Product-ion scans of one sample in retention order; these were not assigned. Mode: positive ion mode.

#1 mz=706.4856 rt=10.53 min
81.0308;2|87.0439;3|117.0904;4|186.1243;3|247.8306;2|305.8730;2|306.2037;2|365.1342;9|679.4608;3|703.8185;3|704.1517;3|704.4969;8|704.8316;9|706.4849;100.

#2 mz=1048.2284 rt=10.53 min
87.0438;4|505.3383;4|679.4598;2|1023.6906;2|1024.1917;4|1025.2090;3|1044.2146;6|1044.7297;8|1045.2556;11|1045.7439;9|1046.2322;5|1046.5081;2|1046.7092;46|1048.2295;100.

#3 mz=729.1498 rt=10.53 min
685.4354;100|686.4417;46|687.4407;16|705.4783;9|706.1479;34|706.4794;44|706.8181;30|707.1531;28|725.1417;7|725.4963;15|725.8370;10|725.9960;6|726.1569;9|727.4765;34.

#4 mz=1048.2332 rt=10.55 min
87.0435;3|679.4617;3|853.5974;3|854.5760;3|969.6812;2|1024.2053;5|1044.2328;6|1044.7235;4|1045.2488;14|1045.7588;11|1046.2415;8|1046.5360;3|1046.7101;36|1048.2302;100.

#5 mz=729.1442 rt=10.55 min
337.1061;6|685.4423;100|686.4393;66|687.4333;14|706.1452;60|706.4823;73|706.8210;37|707.1578;28|707.4858;7|725.4877;27|725.8265;15|726.1686;9|726.4815;11|727.4739;53.

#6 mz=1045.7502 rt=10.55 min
87.0424;35|117.0916;33|621.4246;33|679.4604;26|796.5625;26|911.6200;40|969.6567;32|1023.6915;46|1024.1981;40|1024.7169;37|1025.2086;27|1042.7777;35|1044.2301;91|1045.7451;100.

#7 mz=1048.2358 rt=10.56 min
186.1267;2|447.2963;2|621.4172;3|679.4636;2|737.5051;2|853.5831;2|855.5808;2|1044.2310;6|1044.7361;7|1045.2531;16|1045.7476;10|1046.2520;13|1046.7032;25|1048.2350;100.

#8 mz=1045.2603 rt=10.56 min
87.0469;27|117.0904;32|255.1537;14|505.3340;23|563.3742;34|564.3928;17|680.4698;28|737.5057;53|795.5406;19|853.5696;31|911.6336;19|1023.7067;15|1024.1987;17|1045.2515;100.

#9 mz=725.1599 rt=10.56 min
117.0935;9|337.1030;11|685.3593;12|685.4379;100|686.4427;36|687.4408;9|706.1525;34|706.4872;35|706.8167;32|707.1618;9|721.4996;8|722.5228;11|723.5128;10|725.1521;41.

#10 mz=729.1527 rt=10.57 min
685.4316;100|686.4405;69|687.4542;14|705.8060;13|706.1542;84|706.4842;98|706.8245;47|707.1599;19|707.4966;13|725.1185;15|725.1680;13|725.4930;28|725.8222;14|727.4770;57.

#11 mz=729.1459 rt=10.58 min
87.0432;8|685.4384;100|686.4409;33|687.4340;11|705.4750;10|706.1497;40|706.4873;73|706.8154;40|707.1695;9|725.1525;12|725.4991;18|725.8315;15|726.1759;17|727.4699;46.

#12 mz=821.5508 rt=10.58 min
87.0450;21|337.1039;12|450.7996;8|475.2786;7|656.9688;8|658.6519;7|736.8600;7|764.1766;7|789.7082;9|817.5294;8|818.5942;8|819.5723;11|819.8969;25|821.5558;100.

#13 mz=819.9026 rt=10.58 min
87.0428;100|101.0925;24|276.8465;32|313.1996;30|341.1914;29|485.3357;26|706.1534;26|787.8882;23|816.0292;51|816.0771;73|816.4848;28|816.5600;98|817.0761;27|817.5380;40.

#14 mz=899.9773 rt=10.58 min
87.0451;41|409.2797;30|438.2813;32|496.8279;47|525.3571;54|559.5144;55|560.5505;29|670.4470;29|706.4838;29|878.5793;30|896.2454;28|896.5286;40|897.9674;100|898.3181;85.

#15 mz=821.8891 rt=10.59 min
81.0321;5|87.0439;13|115.0783;5|200.1242;7|429.2839;5|778.1696;5|786.0178;9|806.5502;5|807.2472;7|818.5616;7|818.9190;5|819.9165;15|820.2356;28|821.8880;100.

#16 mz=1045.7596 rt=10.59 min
87.0425;24|99.0799;33|117.0909;39|175.1324;29|389.2454;29|563.3819;39|564.3898;29|621.4216;50|795.5456;43|854.5827;26|911.6171;24|1023.7043;21|1044.2373;36|1045.7550;100.

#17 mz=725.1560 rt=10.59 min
87.0444;14|337.1146;9|685.4379;100|686.4305;24|706.1549;55|706.4879;64|706.8072;18|707.1727;11|707.4741;12|721.5168;10|723.1761;17|723.4919;17|723.5378;9|725.1559;76.

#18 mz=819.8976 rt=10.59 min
87.0451;23|337.1047;31|533.3301;18|561.3561;24|685.4398;20|706.1528;22|779.5505;19|786.5349;18|815.5565;64|816.0573;100|816.5322;45|818.0720;31|818.2434;18|819.8969;77.

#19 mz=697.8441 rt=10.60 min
81.0314;93|101.0948;80|117.0910;81|233.1758;73|351.2253;75|438.2875;85|467.3138;100|467.8113;78|496.3433;76|505.3329;67|525.3579;69|554.3738;73|563.3728;82|695.2279;71.

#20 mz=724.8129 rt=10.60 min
87.0448;21|117.0888;9|363.2552;12|685.4376;100|686.4393;40|687.4485;10|706.1449;67|706.4818;75|706.8154;20|721.5045;25|722.5052;11|723.0245;9|723.1633;21|724.8139;86.

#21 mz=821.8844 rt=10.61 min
87.0435;12|203.1304;20|287.1906;11|417.2504;7|706.1609;6|767.5229;6|785.4983;6|802.8835;7|818.9169;9|819.2505;7|819.5887;11|819.8932;24|820.2180;22|821.8886;100.

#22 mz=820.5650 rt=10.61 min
87.0428;100|226.9468;56|276.8415;72|329.3075;83|356.1031;38|650.4124;43|706.1447;77|765.4968;74|816.5591;72|817.0305;46|817.5786;69|818.2469;40|818.5969;37|818.9310;45.

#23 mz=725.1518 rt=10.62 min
87.0434;5|200.1215;10|258.1625;5|685.4382;57|686.4435;28|706.1474;31|706.4850;34|706.8207;31|707.1601;8|722.5044;7|722.5823;5|723.1744;13|723.4969;19|725.1556;100.

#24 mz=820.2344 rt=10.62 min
87.0428;51|229.1489;28|295.8471;25|313.2029;32|337.1057;26|341.1935;32|429.2845;24|655.7996;25|816.0627;58|816.5571;38|818.0964;26|818.2454;63|818.5829;64|820.2394;100.

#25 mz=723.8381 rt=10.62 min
87.0432;41|215.1429;10|408.7621;10|675.9489;10|685.4333;100|686.4401;30|687.4536;10|706.1487;42|706.4905;26|720.4357;10|721.4761;19|721.5201;10|721.8433;9|723.8362;28.

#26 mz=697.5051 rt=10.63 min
117.0911;48|175.1338;41|215.1516;41|247.8303;67|267.1792;58|371.2462;40|409.2642;35|438.2904;100|447.2924;35|467.2963;35|467.8158;40|505.3326;35|679.4655;46|695.9807;32.

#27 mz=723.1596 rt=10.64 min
87.0445;26|90.9765;10|117.0924;10|175.1346;13|203.1266;18|295.8502;13|683.3257;11|685.4393;100|686.4424;38|706.4911;11|720.1382;13|720.4853;13|721.5131;35|723.1672;31.

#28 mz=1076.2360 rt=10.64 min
81.0294;5|362.9316;5|802.2455;4|807.0349;4|989.6918;4|1047.7275;5|1048.2291;7|1049.2686;7|1052.7177;8|1053.7188;7|1073.2427;15|1073.7598;30|1074.2528;12|1076.2280;100.

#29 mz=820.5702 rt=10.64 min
81.0323;42|87.0420;100|475.2789;20|717.1307;17|802.8740;22|806.5664;20|816.0389;21|816.1318;18|816.5641;50|817.0526;23|817.5608;20|818.5835;46|818.8970;20|820.5709;77.

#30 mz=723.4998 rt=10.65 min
81.0306;30|87.0445;58|88.0461;17|203.1280;28|258.1645;23|325.2176;19|363.9236;18|685.4376;100|686.4478;36|706.1553;35|720.4965;22|721.5090;37|721.8474;17|723.4988;91.

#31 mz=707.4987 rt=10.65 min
244.1681;16|267.1780;22|305.8727;21|365.1369;66|389.2590;14|409.2653;15|447.2887;16|467.3154;16|704.4973;23|704.8408;38|705.1674;33|705.4791;30|705.7950;37|707.4929;100.

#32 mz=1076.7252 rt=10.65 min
337.1051;6|627.7061;7|968.6344;7|1048.1282;6|1048.2191;21|1052.7537;13|1053.2196;13|1053.7252;7|1073.2430;26|1073.7452;34|1074.0107;7|1074.2552;19|1074.7504;10|1076.7345;100.

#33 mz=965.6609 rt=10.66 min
255.0751;10|273.1980;11|287.1841;10|794.9908;11|930.6228;22|942.6129;12|943.1766;9|961.1544;20|962.6735;11|963.1962;17|963.6981;11|963.7617;11|963.9641;9|965.6553;100.

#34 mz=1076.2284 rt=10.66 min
87.0437;11|145.0819;4|203.1249;3|337.0992;6|365.1357;3|677.4531;4|1047.7195;8|1048.2031;4|1053.2144;3|1073.2518;18|1073.7521;25|1074.0713;4|1074.2668;13|1076.2302;100.

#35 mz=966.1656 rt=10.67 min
422.9157;11|748.5166;10|795.0289;12|921.6473;14|922.6246;15|942.6642;11|943.6439;12|961.6710;14|962.1580;16|962.6754;21|963.1523;16|963.1880;16|963.6879;32|966.1635;100.

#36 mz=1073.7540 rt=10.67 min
81.0283;45|87.0449;62|203.1292;84|226.9493;43|698.4658;44|900.9730;38|1014.6758;38|1052.7074;40|1053.2271;72|1053.6813;40|1053.7245;63|1054.2283;52|1054.7477;48|1071.2909;100.

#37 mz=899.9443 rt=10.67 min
87.0429;59|157.1236;40|244.1647;28|409.2687;29|441.3109;26|559.5165;58|582.8928;26|699.9698;28|706.4822;26|815.0543;28|879.6152;41|881.6229;35|897.9641;43|898.3110;100.

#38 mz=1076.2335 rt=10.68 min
182.0228;4|475.2912;4|591.3653;5|833.8175;4|939.6251;4|1047.7433;4|1048.2350;8|1053.2244;4|1053.7390;4|1054.2252;4|1073.2521;17|1073.7537;23|1074.2375;12|1076.2261;100.

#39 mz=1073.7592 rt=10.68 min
81.0316;41|87.0428;99|157.1216;73|353.8131;32|423.0396;32|429.2834;38|533.3441;44|765.4940;33|1052.7280;88|1053.2490;43|1053.6995;32|1055.1929;33|1071.7510;52|1073.7654;100.

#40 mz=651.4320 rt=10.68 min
99.0845;5|337.1035;100|338.1066;19|339.1095;6|438.2832;2|587.5417;2|647.7728;2|648.1053;3|648.3602;2|648.4357;10|648.7770;5|649.1129;4|649.4212;3|651.4379;11.

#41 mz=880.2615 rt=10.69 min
81.0311;15|217.1089;16|821.8778;15|822.5525;24|860.9290;18|861.2557;33|861.9304;31|876.3195;21|876.9548;33|877.3165;21|877.9528;32|878.2811;31|878.6099;58|880.2679;100.

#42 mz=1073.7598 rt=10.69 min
87.0409;28|200.0758;10|200.1234;18|861.8363;11|990.1847;15|1038.6709;11|1052.6527;12|1053.2195;16|1053.7258;12|1069.2327;10|1069.7069;11|1070.7610;36|1071.2618;20|1073.7529;100.

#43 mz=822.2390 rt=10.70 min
81.0309;11|87.0400;11|345.2421;6|485.3077;7|707.4556;10|798.0431;6|800.5408;6|819.5983;6|819.9146;23|820.2233;22|820.3046;6|820.4642;6|820.5701;47|822.2280;100.

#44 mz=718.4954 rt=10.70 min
87.0442;77|90.9752;20|99.0845;34|226.9525;20|229.1490;19|247.8301;34|287.1809;28|337.1174;17|496.3369;16|553.8650;19|715.4821;100|715.8140;69|716.0181;17|716.1540;37.

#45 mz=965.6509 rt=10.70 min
132.9859;9|226.9544;10|337.1117;9|559.5269;9|662.5104;12|725.1433;9|802.8746;9|961.1503;22|962.1679;9|962.6746;10|962.7742;9|963.1831;52|963.7063;17|965.6594;100.

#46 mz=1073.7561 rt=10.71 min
81.0290;16|87.0422;16|200.1208;13|226.9483;14|439.2086;13|916.1439;13|987.0846;12|1053.2128;40|1054.2202;12|1069.7268;15|1070.7565;21|1071.2705;31|1071.7648;21|1073.7551;100.

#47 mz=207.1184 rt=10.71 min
82.0602;7|83.0568;8|84.0482;10|123.9632;6|124.0856;26|147.8533;12|148.0867;42|149.0610;7|150.0758;5|165.1139;100|166.1011;32|167.1014;7|191.0741;10|193.2355;6.

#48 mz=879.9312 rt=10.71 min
87.0454;13|337.1005;14|383.2550;13|417.2512;19|725.4905;13|821.8715;21|822.8893;13|861.2587;33|861.6014;24|861.9478;13|875.6920;16|878.1254;15|878.2831;62|879.9302;100.

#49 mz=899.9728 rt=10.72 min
87.0475;7|273.1881;6|438.2864;12|447.2921;11|496.3347;7|525.8548;5|559.5225;9|641.9547;10|670.4504;6|853.5824;6|879.6065;8|897.9725;13|898.3130;31|899.9600;100.

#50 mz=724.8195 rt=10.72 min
81.0327;8|87.0430;19|117.0931;9|157.1235;4|200.1228;5|229.1423;5|680.4604;5|685.4343;28|686.4405;7|706.1558;6|709.4884;8|721.5050;5|723.1676;24|724.8181;100.

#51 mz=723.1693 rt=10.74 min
81.0283;24|87.0452;68|117.0924;60|175.1331;23|200.1211;25|244.1692;24|325.2378;31|685.4401;85|686.4316;35|709.8069;23|719.4932;36|720.2888;26|721.5082;59|723.1657;100.

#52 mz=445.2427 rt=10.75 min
90.0622;3|90.9777;5|158.9643;5|179.0701;8|200.9422;4|226.9471;4|277.0406;4|313.0128;3|333.1171;7|374.9846;3|389.1572;4|399.2383;8|443.3355;17|445.2361;100.

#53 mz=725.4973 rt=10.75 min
81.0299;4|87.0433;7|117.0923;4|200.1197;4|233.1805;4|273.1861;4|467.3145;4|679.4613;5|685.4329;15|686.4422;7|723.1611;10|723.4965;14|723.8379;22|725.4942;100.

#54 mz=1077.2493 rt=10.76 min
81.0289;5|87.0431;11|1053.1862;4|1053.2308;4|1073.2567;18|1073.7590;26|1074.2555;28|1074.4279;5|1074.7518;24|1075.2206;5|1075.2791;6|1075.5852;5|1075.7272;100|1077.2491;83.

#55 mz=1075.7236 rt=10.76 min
87.0440;8|117.0936;6|340.2210;3|400.2281;3|795.4668;3|990.1594;3|1053.2264;5|1053.7418;4|1059.0232;3|1072.2755;3|1073.2483;12|1073.6903;4|1073.7516;19|1075.7268;100.

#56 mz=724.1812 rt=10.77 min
87.0443;39|99.0814;29|233.1780;29|305.8774;32|447.2948;25|505.3401;29|533.3334;20|621.4249;21|685.4365;93|686.4397;39|721.5106;29|721.8323;21|722.5148;21|724.1829;100.

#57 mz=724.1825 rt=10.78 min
81.0313;23|87.0438;34|99.0806;42|244.1682;21|267.1818;21|325.2245;27|409.2704;27|447.2973;28|621.4187;21|685.4426;56|686.4422;36|718.1724;26|721.4915;31|724.1772;100.

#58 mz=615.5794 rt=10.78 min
161.0170;4|254.9572;4|261.1730;3|337.0968;5|412.9853;4|419.1527;4|547.3707;3|573.3571;5|611.8937;12|612.4129;12|612.5230;3|612.7666;6|612.9516;4|615.5831;100.

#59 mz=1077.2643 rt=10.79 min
87.0452;9|261.1685;4|1052.6315;4|1052.7047;4|1073.2397;6|1073.7520;13|1074.2725;15|1074.7616;9|1074.8324;4|1075.2682;13|1075.5677;4|1075.6095;4|1075.7218;68|1077.2495;100.

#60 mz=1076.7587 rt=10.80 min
87.0434;10|337.1063;5|563.3859;4|661.4772;3|795.5530;3|853.5810;6|1052.7333;4|1053.2413;4|1073.0001;3|1073.2340;9|1073.7483;8|1074.2684;13|1074.7627;11|1076.7457;100.

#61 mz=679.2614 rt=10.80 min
226.9531;7|337.1048;52|338.1064;12|339.1077;3|365.1361;100|366.1437;33|367.1456;4|446.9567;4|495.2667;7|519.3408;3|675.9415;4|676.4494;5|676.7915;4|677.4062;37.

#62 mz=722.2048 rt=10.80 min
81.0308;66|87.0437;87|117.0900;100|175.1318;51|267.1789;53|287.1871;45|305.8734;68|313.1992;53|325.2223;53|409.2679;52|438.2969;48|447.2949;71|685.4379;80|718.5056;53.

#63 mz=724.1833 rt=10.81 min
87.0426;42|99.0805;31|117.0931;30|247.8318;32|273.1895;27|306.2084;30|345.2364;24|496.3396;28|505.3334;30|621.4196;41|679.4660;36|685.4429;100|686.4422;34|724.1799;81.

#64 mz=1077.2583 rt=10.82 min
87.0435;4|323.1506;3|795.5400;4|853.5983;6|1018.6050;3|1053.2416;5|1073.2468;9|1073.7610;9|1074.2788;10|1074.6897;4|1074.7639;12|1075.2832;14|1075.7324;41|1077.2485;100.

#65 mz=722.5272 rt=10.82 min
81.0299;79|87.0437;56|117.0911;100|157.1209;40|175.1300;43|186.1259;62|325.2197;61|438.2903;59|447.2910;58|505.3358;41|525.3459;42|679.4575;68|685.4334;72|720.4905;39.

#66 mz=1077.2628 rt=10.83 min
725.8293;4|737.5163;2|853.6053;4|911.6376;3|1027.7263;2|1053.2189;3|1073.2478;6|1073.6189;2|1073.7452;7|1074.2661;13|1074.7721;15|1075.2686;7|1075.7340;26|1077.2561;100.

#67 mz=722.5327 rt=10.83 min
81.0305;49|99.0791;52|117.0910;84|175.1344;55|267.1786;90|389.2537;63|409.2654;60|438.2859;55|467.3168;65|525.3510;54|563.3801;63|621.4161;58|685.4397;100|719.4928;63.

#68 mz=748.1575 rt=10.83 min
365.1360;17|616.5781;11|701.4818;11|725.4987;100|725.7409;13|725.8323;54|726.1677;76|726.5012;34|726.8558;19|727.0214;14|744.1620;23|744.5007;35|744.8306;62|745.1704;32.

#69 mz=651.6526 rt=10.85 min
101.0697;2|309.3138;2|335.0095;3|337.1045;100|338.1077;17|467.8126;2|486.1560;3|635.0320;2|648.1119;3|648.4478;10|648.7825;3|649.3035;2|649.4268;4|649.5824;3.

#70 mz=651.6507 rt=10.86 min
157.1238;3|278.7033;2|305.8772;2|311.2916;2|337.1041;100|338.1058;17|413.8371;2|438.2724;2|608.9642;2|647.9265;2|648.4398;11|648.7714;4|649.4178;5|649.5416;3.

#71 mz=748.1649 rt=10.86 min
615.5728;9|725.4988;44|725.8390;53|726.1667;78|726.5132;16|726.8431;16|744.1670;38|744.5070;49|744.7733;10|744.8362;100|745.1610;39|745.5186;19|745.8434;10|748.1666;9.

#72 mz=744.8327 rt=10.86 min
87.0437;16|438.2936;13|611.1218;15|725.5048;100|725.8316;93|725.9157;14|726.1266;24|726.1784;27|726.4946;21|726.8325;22|742.5177;25|742.8452;35|743.1898;22|744.8330;69.

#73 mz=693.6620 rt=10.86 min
87.0447;18|101.0720;71|175.1389;9|337.1084;12|422.4459;10|538.5952;11|593.5993;17|646.4421;9|680.7223;8|690.4462;12|690.7005;10|690.9794;8|691.4646;100|692.0594;9.

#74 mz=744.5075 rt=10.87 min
87.0425;32|117.0911;9|157.1198;15|229.1432;13|589.9547;9|713.9843;10|725.1511;9|725.5034;67|725.8371;100|726.1646;56|726.5042;16|741.9788;9|742.5217;31|742.8447;63.

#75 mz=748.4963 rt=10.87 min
615.5816;18|725.1512;8|725.5014;100|725.6740;8|725.8292;72|725.9305;10|726.1708;68|726.5000;31|744.4927;38|744.8361;58|745.1769;63|745.5168;37|745.7929;10|748.4995;17.

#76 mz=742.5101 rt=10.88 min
87.0450;49|162.9978;26|226.9492;34|501.3281;28|725.4950;100|725.8262;53|738.7308;39|739.0098;75|739.1956;29|739.2704;34|739.4588;45|739.6024;26|739.8149;30|740.8478;43.

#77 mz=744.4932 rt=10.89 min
81.0298;10|87.0461;12|203.1312;9|229.1438;10|337.1138;10|684.4558;11|725.5005;41|725.8361;61|726.1683;28|726.5058;19|742.5044;20|742.7622;9|742.8557;31|744.5016;100.

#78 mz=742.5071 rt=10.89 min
87.0428;72|200.1172;39|226.9501;45|337.1084;49|452.3022;40|725.8245;77|738.7702;45|739.0080;100|739.2631;47|739.6423;42|739.8336;36|740.5140;37|740.8464;58|742.5121;86.

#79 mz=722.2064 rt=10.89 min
99.0822;62|175.1335;54|186.1214;60|233.1749;62|331.2120;64|380.7485;52|389.2545;53|409.7729;55|438.2929;56|447.2913;100|496.3310;59|563.3834;65|661.4513;50|679.4665;61.

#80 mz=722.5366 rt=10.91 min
117.0923;74|175.1323;77|215.1456;79|267.1766;61|344.9040;56|389.2511;71|438.2920;61|447.2928;66|467.3063;100|496.3327;60|496.8339;70|505.3336;86|621.4219;60|685.4383;88.

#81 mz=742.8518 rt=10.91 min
81.0302;42|87.0429;62|200.1261;37|343.2086;20|373.2622;24|725.5046;24|725.8356;32|728.8293;21|739.0206;44|739.1641;19|739.2641;42|740.8530;23|741.2168;21|742.8421;100.

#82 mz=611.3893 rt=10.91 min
87.0455;8|158.9669;20|267.1632;12|337.1034;23|340.1464;9|405.1409;9|561.3589;16|564.9861;8|608.4202;12|609.0733;14|609.3471;12|609.4254;31|609.7562;11|611.3884;100.

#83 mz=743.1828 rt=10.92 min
87.0457;82|200.1214;46|226.9556;26|302.2217;20|337.1066;30|725.1466;32|725.5070;100|725.8417;61|726.1664;48|728.4940;20|739.2589;43|741.1867;32|741.4819;32|743.1748;68.

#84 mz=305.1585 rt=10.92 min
90.9841;6|113.0600;5|135.0015;4|152.0065;7|212.2062;3|212.2352;8|222.9782;3|239.0935;3|245.0317;3|303.1133;9|305.1591;100.

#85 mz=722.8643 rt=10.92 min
99.0802;100|117.0909;67|157.1232;79|175.1333;64|215.1490;63|305.8727;75|306.2072;60|389.2563;58|438.2934;84|447.3007;75|467.3104;71|496.3291;99|679.4619;75|685.4423;71.

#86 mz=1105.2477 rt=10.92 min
162.9999;9|226.9515;9|286.9463;8|338.1125;11|709.9884;8|846.3320;8|848.0447;10|898.9496;9|949.0095;9|1076.7744;15|1081.7930;12|1102.7675;21|1103.2719;9|1105.2511;100.

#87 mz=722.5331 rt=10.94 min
99.0803;52|117.0912;77|233.1757;64|286.8582;57|389.2587;78|438.2946;85|447.2926;67|467.3118;100|496.3350;65|525.3532;58|563.3766;65|621.4156;66|679.4622;56|685.4332;69.

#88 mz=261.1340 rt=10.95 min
90.9778;100|92.8764;65|133.9726;60|174.0214;60|200.1165;43|202.0837;55|238.8822;65|243.8942;63.

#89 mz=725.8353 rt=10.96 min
99.0802;3|244.1660;3|267.1801;2|344.8983;2|409.2670;4|438.2878;4|467.3124;2|679.4603;5|685.4465;3|686.4338;2|718.5054;2|723.8464;6|724.1835;8|725.8353;100.

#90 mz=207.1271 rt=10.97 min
83.0582;5|98.0990;6|124.0889;9|140.0627;6|148.0882;28|149.0866;10|158.9877;4|164.1210;4|165.1152;52|166.0988;9|166.1215;4|178.9887;4|190.0986;7|207.1249;100.

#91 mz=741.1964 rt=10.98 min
81.0308;21|87.0441;100|99.0796;41|158.9661;31|200.1227;26|315.2168;23|337.1027;33|626.9027;21|729.1490;25|738.5054;38|738.7574;41|739.0145;24|739.1895;31|739.2524;36.

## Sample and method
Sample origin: Homo sapiens
Instrument: maXis
Preparation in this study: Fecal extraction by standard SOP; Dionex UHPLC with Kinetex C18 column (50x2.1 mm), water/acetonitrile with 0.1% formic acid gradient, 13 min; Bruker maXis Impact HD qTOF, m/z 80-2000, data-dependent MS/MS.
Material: feces
Project: Danone fermentation study
Tags: fecal, fermentation, fermented foods
MassIVE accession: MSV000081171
